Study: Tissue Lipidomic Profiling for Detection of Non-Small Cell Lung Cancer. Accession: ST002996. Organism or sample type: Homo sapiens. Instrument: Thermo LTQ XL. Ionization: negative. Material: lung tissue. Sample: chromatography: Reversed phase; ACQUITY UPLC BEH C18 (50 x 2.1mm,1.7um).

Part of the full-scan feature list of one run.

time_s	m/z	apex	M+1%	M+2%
891	197.9620	2.4e5	-	-
891	152.9766	1.3e5	-	-
891	260.9733	8.6e4	-	-
891	226.9775	7.4e4	-	-
891	384.9343	5.3e4	-	-
891	294.9497	5.0e4	-	-
891	126.0010	4.4e4	-	-
891	306.9369	4.1e4	-	-
891	170.9428	3.5e4	-	-
891	157.0105	3.1e4	-	-
892	154.9723	2.8e5	-	-
892	180.9718	1.5e5	-	-
892	256.9543	1.3e5	-	-
892	295.0639	1.3e5	-	-
892	376.0853	1.2e5	-	-
892	144.0263	7.1e4	-	-
892	407.1678	7.0e4	-	-
892	212.9098	6.8e4	-	-
892	455.1012	6.1e4	-	-
892	1008.7987	5.1e4	77	-
892	1032.7998	4.9e4	74	-
892	505.3315	4.8e4	-	-
892	217.0473	4.1e4	-	-
892	862.6837	3.5e4	-	-
892	127.0365	3.1e4	-	-
892	103.9749	3.1e4	-	-
892	316.9472	2.9e4	-	-
892	136.0501	2.9e4	-	-
892	228.9048	2.5e4	-	-
894	299.9183	1.0e5	-	-
894	168.8349	9.3e4	-	-
894	982.7837	7.9e4	66	-
894	172.8288	7.1e4	-	-
894	377.0849	5.3e4	-	-
894	840.6840	3.0e4	-	-
894	132.8663	2.5e4	-	-
896	170.8319	1.5e5	-	-
896	180.8582	9.3e4	-	-
896	177.8586	6.3e4	-	-
896	846.7540	6.2e4	57	-
